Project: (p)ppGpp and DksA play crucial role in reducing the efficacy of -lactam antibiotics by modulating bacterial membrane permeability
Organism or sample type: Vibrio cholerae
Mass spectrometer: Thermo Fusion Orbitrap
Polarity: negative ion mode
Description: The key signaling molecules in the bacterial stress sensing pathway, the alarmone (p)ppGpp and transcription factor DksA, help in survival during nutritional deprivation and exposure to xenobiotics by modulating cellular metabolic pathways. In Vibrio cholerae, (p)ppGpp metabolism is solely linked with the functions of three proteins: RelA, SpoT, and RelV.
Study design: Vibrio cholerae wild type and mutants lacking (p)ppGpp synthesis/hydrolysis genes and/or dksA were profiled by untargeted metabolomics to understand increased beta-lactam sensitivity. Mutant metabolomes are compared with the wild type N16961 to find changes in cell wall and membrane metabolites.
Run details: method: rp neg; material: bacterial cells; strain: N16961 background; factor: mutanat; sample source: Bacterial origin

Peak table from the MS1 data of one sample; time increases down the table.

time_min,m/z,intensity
4.18,90.993,1.3e4
4.18,99.045,9.2e3
4.18,456.879,4.7e3
4.18,340.900,4.3e3
4.18,418.916,3.8e3
4.18,250.145,3.4e3
4.18,193.952,2.9e3
4.18,169.087,2.6e3
4.21,560.145,2.2e4
4.21,83.050,2.1e4
4.21,266.851,3.7e3
4.24,230.530,2.2e4
4.24,484.049,2.0e4
4.24,185.046,1.2e4
4.24,599.647,1.1e4
4.24,536.119,5.3e3
4.24,284.838,5.2e3
4.24,357.873,4.7e3
4.24,196.944,4.5e3
4.24,282.941,4.0e3
4.24,306.924,3.3e3
4.27,615.112,1.1e4
4.27,349.027,6.9e3
4.27,208.936,6.2e3
4.27,199.098,5.2e3
4.27,158.847,4.7e3
4.27,261.813,4.0e3
4.27,141.019,3.9e3
4.27,511.792,3.9e3
4.27,323.900,3.8e3
4.27,182.900,3.5e3
4.27,199.887,3.2e3
4.27,442.894,3.0e3
4.30,91.014,1.4e4
4.30,442.053,1.3e4
4.30,317.830,1.2e4
4.30,173.551,5.7e3
4.30,91.235,5.6e3
4.30,171.103,3.9e3
4.30,95.025,3.4e3
4.30,164.035,2.9e3
4.33,633.110,3.0e4
4.33,628.637,2.6e4
4.33,614.638,2.5e4
4.33,315.833,1.9e4
4.33,806.343,1.9e4
4.33,607.643,1.5e4
4.33,664.608,1.3e4
4.33,621.122,1.3e4
4.33,190.018,1.3e4
4.33,649.144,8.8e3
4.33,644.603,8.4e3
4.33,626.131,6.7e3
4.33,124.040,4.7e3
4.33,186.898,4.7e3
4.33,146.046,4.1e3
4.39,316.152,2.5e4
4.39,325.862,1.5e4
4.39,671.149,1.5e4
4.39,365.888,5.2e3
4.42,135.902,1.0e4
4.42,134.988,4.0e3
4.42,334.880,3.3e3
4.42,402.995,3.2e3
4.42,213.113,2.9e3
4.42,76.012,2.8e3
4.45,573.669,2.0e4
4.45,610.630,1.9e4
4.45,165.032,1.6e4
4.45,197.852,7.7e3
4.45,102.933,4.4e3
4.45,168.949,4.0e3
4.45,113.926,3.4e3
4.45,617.225,3.3e3
4.45,228.904,2.5e3
4.48,584.174,3.5e4
4.48,346.162,2.4e4
4.48,188.942,3.4e3
4.48,330.899,3.4e3
4.48,184.950,3.4e3
4.51,446.072,2.4e4
4.51,90.995,1.0e4
4.51,191.931,2.7e3
4.54,470.563,2.5e4
4.54,208.937,8.6e3
4.54,148.061,5.8e3
4.54,174.829,5.2e3
4.54,240.903,4.1e3
4.54,262.912,3.1e3
4.57,96.969,3.4e4
4.57,131.035,3.2e4
4.57,409.006,2.5e4
4.57,287.089,2.1e4
4.57,146.923,1.9e4
4.57,819.020,6.7e3
4.57,196.944,3.4e3
4.57,189.871,3.4e3
4.60,732.260,1.6e4
4.60,296.100,1.0e4
4.60,114.990,7.8e3
4.60,107.050,6.4e3
4.60,433.837,4.6e3
4.60,137.899,4.1e3
4.60,247.023,4.0e3
4.60,468.508,4.0e3
4.60,164.035,3.8e3
4.60,171.103,3.2e3
4.60,183.066,2.9e3
4.62,357.873,4.3e3
4.62,261.851,2.7e3
4.65,217.119,1.6e4
4.65,444.467,6.0e3
4.65,297.901,4.9e3
4.65,187.863,3.3e3
4.65,158.847,3.2e3
4.65,383.548,2.9e3
4.65,74.025,2.7e3
4.68,602.672,2.1e4
4.68,663.227,5.5e3
4.68,94.995,3.7e3
4.68,302.991,3.5e3
4.68,140.035,3.1e3
4.71,136.863,8.0e3
4.71,603.173,6.5e3
4.71,155.035,4.0e3
4.71,214.953,3.7e3
4.71,528.843,3.6e3
4.71,385.868,2.7e3
4.74,365.889,5.7e3
4.74,201.889,5.5e3
4.74,257.919,4.3e3
4.74,222.950,4.0e3
4.74,110.976,3.5e3
4.74,282.841,3.4e3
4.74,146.983,2.8e3
4.77,561.540,2.7e4
4.77,258.146,1.6e4
4.77,327.118,1.3e4
4.77,587.996,7.2e3
4.77,456.879,4.8e3
4.77,269.838,4.1e3
4.77,139.040,4.0e3
4.77,475.837,3.4e3
4.77,261.813,3.0e3
4.77,211.915,3.0e3
4.77,468.897,3.0e3
4.80,443.866,1.0e4
4.80,546.076,5.9e3
4.80,191.014,4.0e3
4.80,181.947,2.9e3
4.83,88.004,1.1e4
4.83,203.056,6.0e3
4.83,100.004,5.3e3
4.83,176.960,3.9e3
4.83,263.856,3.8e3
4.83,174.887,3.7e3
4.83,91.055,3.5e3
4.83,263.956,3.3e3
4.86,472.103,2.9e4
4.86,245.114,9.5e3
4.86,136.863,6.8e3
4.86,114.019,5.8e3
4.86,112.040,4.6e3
4.86,430.928,4.1e3
4.86,193.952,3.5e3
4.86,201.113,3.2e3
4.89,357.089,2.9e4
4.89,91.014,1.6e4
4.89,263.056,1.3e4
4.89,177.041,5.6e3
4.89,330.899,5.0e3
4.89,319.828,3.6e3
4.89,90.774,3.1e3
4.92,168.836,1.6e4
4.92,169.834,4.6e3
4.92,598.854,3.1e3
4.95,495.102,3.5e4
4.95,231.135,2.5e4
4.95,90.996,1.1e4
4.95,174.829,4.4e3
4.95,258.819,4.2e3
4.95,98.956,4.1e3
4.95,286.908,4.0e3
4.95,88.988,3.9e3
4.95,146.932,3.7e3
4.95,91.015,3.6e3
4.95,224.999,3.5e3
4.95,436.877,3.0e3
4.98,170.833,2.0e4
4.98,172.832,5.4e3
4.98,199.805,5.0e3
4.98,73.029,4.3e3
4.98,253.827,4.0e3
4.98,271.835,3.6e3
4.98,184.950,3.0e3
4.98,186.929,2.5e3
5.01,303.896,5.1e3
5.01,384.862,4.4e3
5.01,440.889,4.1e3
5.01,115.015,3.7e3
5.04,134.047,3.1e4
5.04,90.993,1.3e4
5.04,330.167,7.6e3
5.04,91.235,7.4e3
5.04,90.773,7.2e3
5.04,365.849,5.5e3
5.04,296.890,3.8e3
5.04,223.963,3.8e3
5.04,306.924,3.3e3
5.07,488.829,4.4e3
5.07,193.035,4.2e3
5.07,345.894,4.1e3
5.07,145.942,4.0e3
5.07,85.029,3.5e3
5.10,454.032,1.4e4
5.10,316.875,5.9e3
5.10,103.003,5.6e3
5.10,276.924,3.5e3
5.10,222.950,3.3e3
5.10,385.874,3.3e3
5.13,176.039,2.4e4
5.13,528.058,1.8e4
5.13,477.060,1.7e4
5.13,144.943,4.7e3
5.16,409.073,3.3e4
5.16,306.938,1.3e4
5.19,377.072,2.4e4
5.19,91.014,1.7e4
5.19,220.147,3.2e3
5.19,385.868,2.9e3
5.21,227.140,2.4e4
5.21,238.937,6.4e3
5.21,198.936,4.9e3
5.21,155.071,4.6e3
5.21,270.971,4.0e3
5.21,203.886,3.8e3
5.21,253.827,3.7e3
5.21,126.019,2.5e3
5.24,130.944,2.7e4
5.24,187.061,7.1e3
5.24,254.990,5.2e3
5.24,135.031,3.3e3
5.24,146.983,3.2e3
5.24,546.076,3.0e3
5.24,146.046,2.7e3
5.24,402.995,2.7e3
5.27,750.211,3.2e4
5.27,772.193,1.1e4
5.27,185.043,1.1e4
5.27,511.853,5.2e3
5.27,249.905,4.3e3
5.27,861.031,4.0e3
5.27,134.988,3.9e3
5.27,193.952,3.6e3
5.30,116.035,3.5e4
5.30,430.012,1.8e4
5.30,172.830,1.2e4
5.30,300.193,9.9e3
5.30,317.951,4.3e3
5.30,216.880,4.3e3
5.30,281.854,3.6e3
5.33,134.047,3.2e4
5.33,91.014,1.7e4
5.33,192.993,6.5e3
5.33,91.235,5.1e3
5.33,367.052,5.0e3
5.33,112.004,4.2e3
5.33,147.970,4.1e3
5.33,424.818,3.3e3
5.33,83.050,2.9e3
5.36,275.906,1.0e4
5.36,196.011,7.1e3
5.36,162.940,5.0e3
5.36,193.035,4.9e3
5.36,605.888,4.6e3
5.36,233.861,4.3e3
5.36,453.868,3.7e3
5.39,101.024,3.4e4
5.39,136.863,7.8e3
5.39,148.919,7.5e3
5.39,425.569,7.0e3
5.39,599.871,4.7e3
5.39,146.932,3.5e3
5.39,547.857,3.2e3
5.39,113.000,3.0e3
5.39,396.921,3.0e3
5.39,159.986,2.9e3
5.42,112.999,1.5e4
5.42,365.889,4.7e3
5.42,146.944,3.4e3
5.45,187.862,3.0e4
5.45,128.959,2.8e4
5.45,227.104,1.9e4
5.45,90.993,1.8e4
5.45,384.042,4.5e3
5.45,155.035,4.1e3
5.45,141.019,3.8e3
5.45,199.098,3.8e3
5.45,430.929,3.4e3
5.45,376.904,3.2e3
5.45,521.855,2.5e3
5.48,229.156,8.7e3
5.48,100.004,4.9e3
5.48,143.108,3.9e3
5.51,161.082,3.0e4
5.51,136.863,7.3e3
5.51,222.950,4.1e3
5.51,372.902,3.7e3
5.51,267.010,3.7e3
5.51,230.900,3.4e3
5.51,272.981,3.3e3
5.54,230.956,2.1e4
5.54,748.195,1.3e4
5.54,728.153,1.0e4
5.54,320.864,5.1e3
5.54,113.926,4.2e3
5.54,218.989,3.9e3
5.54,90.774,3.8e3
5.54,102.933,3.7e3
5.54,150.999,3.7e3
5.54,271.835,3.6e3
5.57,558.055,2.5e4
5.57,174.829,4.6e3
5.57,140.035,4.5e3
5.57,588.656,4.3e3
5.57,511.792,4.0e3
5.57,256.822,3.9e3
5.57,433.837,3.9e3
5.57,440.889,3.8e3
5.57,154.933,3.7e3
5.57,330.899,3.7e3
5.57,398.887,3.6e3
5.57,112.040,3.1e3
5.60,878.176,3.3e3
5.60,181.072,3.2e3
5.63,196.005,7.5e3
5.63,91.235,7.3e3
5.63,172.007,5.7e3
5.63,224.909,4.2e3
5.63,485.887,3.5e3
5.66,360.178,2.0e4
5.66,297.017,8.1e3
5.66,511.853,6.5e3
5.66,241.899,3.9e3
5.69,113.000,1.3e4
5.69,114.990,7.2e3
5.69,656.885,3.4e3
5.72,100.933,3.0e4
5.72,507.876,5.3e3
5.72,118.992,4.9e3
5.72,151.040,4.7e3
5.72,313.881,4.3e3
5.72,187.934,4.0e3
5.72,297.901,3.2e3
5.72,224.999,2.3e3
5.75,598.854,4.9e3
5.75,403.879,4.8e3
5.75,307.896,4.6e3
5.75,324.943,4.1e3
5.75,365.849,3.2e3
5.78,130.944,3.5e4
5.78,392.869,6.3e3
5.78,147.030,6.1e3
5.78,456.879,4.2e3
5.78,498.916,3.5e3
5.81,790.066,3.5e4
5.81,394.530,2.6e4
5.81,808.078,2.2e4
5.81,197.043,1.8e4
5.81,123.009,7.3e3
5.81,327.859,7.0e3
5.81,90.995,6.4e3
5.81,576.864,4.8e3
5.81,159.982,4.6e3
5.81,234.912,3.8e3
5.81,203.886,3.5e3
5.81,572.852,3.5e3
5.84,96.960,3.1e4
5.84,502.252,1.8e4
5.84,365.884,5.1e3
5.84,201.113,4.8e3
5.84,316.875,3.9e3
5.84,528.843,3.4e3
5.84,122.894,3.3e3
5.87,136.863,6.0e3
5.87,203.937,5.1e3
5.87,222.950,4.8e3
5.87,433.837,4.5e3
5.87,174.829,3.4e3
5.87,321.904,3.3e3
5.87,617.225,3.2e3
5.87,127.001,2.9e3
5.90,225.927,7.2e3
5.90,292.909,4.1e3
5.90,438.874,3.7e3
5.90,275.919,3.4e3
5.90,376.904,3.4e3
5.90,213.915,2.9e3
5.93,273.034,1.1e4
5.93,173.118,4.7e3
